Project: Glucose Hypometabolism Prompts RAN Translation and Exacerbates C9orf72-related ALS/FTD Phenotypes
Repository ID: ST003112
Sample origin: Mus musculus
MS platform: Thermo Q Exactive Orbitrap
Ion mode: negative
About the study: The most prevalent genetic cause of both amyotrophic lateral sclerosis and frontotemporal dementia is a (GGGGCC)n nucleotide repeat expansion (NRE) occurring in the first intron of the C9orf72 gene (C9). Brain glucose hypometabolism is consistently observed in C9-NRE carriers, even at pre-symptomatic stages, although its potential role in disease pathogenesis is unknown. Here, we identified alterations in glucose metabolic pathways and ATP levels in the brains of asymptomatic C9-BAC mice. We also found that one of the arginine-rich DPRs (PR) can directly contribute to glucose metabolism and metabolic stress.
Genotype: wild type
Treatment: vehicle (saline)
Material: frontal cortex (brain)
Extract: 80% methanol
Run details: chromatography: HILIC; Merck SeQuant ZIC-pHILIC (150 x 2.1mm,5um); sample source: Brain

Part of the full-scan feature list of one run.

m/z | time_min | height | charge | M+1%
365.050 | 7.03 | 6.6e4 | - | -
300.106 | 7.03 | 6.1e4 | - | -
83.025 | 7.03 | 6.0e4 | - | -
244.099 | 7.03 | 4.8e4 | - | -
478.161 | 7.03 | 4.8e4 | - | -
444.203 | 7.03 | 3.5e4 | - | -
243.134 | 7.03 | 2.9e4 | - | -
325.032 | 7.03 | 2.4e4 | - | -
88.040 | 7.05 | 2.4e5 | - | -
133.050 | 7.05 | 1.4e5 | - | -
409.146 | 7.05 | 1.2e5 | 1 | 15
400.054 | 7.05 | 1.2e5 | - | -
146.082 | 7.05 | 7.4e4 | - | -
330.085 | 7.05 | 5.9e4 | - | -
318.028 | 7.05 | 5.7e4 | - | -
267.185 | 7.05 | 4.9e4 | - | -
255.083 | 7.05 | 3.6e4 | - | -
495.173 | 7.05 | 3.2e4 | - | -
776.246 | 7.05 | 3.1e4 | - | -
134.025 | 7.05 | 2.5e4 | - | -
267.085 | 7.07 | 9.6e4 | - | -
639.140 | 7.07 | 9.1e4 | - | -
215.993 | 7.07 | 6.1e4 | - | -
379.056 | 7.07 | 5.7e4 | - | -
425.062 | 7.07 | 4.4e4 | - | -
128.039 | 7.07 | 3.5e4 | - | -
579.118 | 7.07 | 3.2e4 | - | -
202.026 | 7.07 | 2.7e4 | - | -
633.122 | 7.07 | 2.6e4 | - | -
418.116 | 7.07 | 2.4e4 | - | -
158.126 | 7.07 | 2.4e4 | - | -
721.142 | 7.07 | 2.4e4 | - | -
350.168 | 7.09 | 3.0e4 | - | -
293.070 | 7.09 | 2.9e4 | - | -
459.100 | 7.09 | 2.3e4 | - | -
221.066 | 7.11 | 4.5e4 | - | -
112.972 | 7.11 | 3.0e4 | - | -
212.090 | 7.11 | 2.7e4 | - | -
667.219 | 7.11 | 2.4e4 | - | -
142.014 | 7.11 | 2.2e4 | - | -
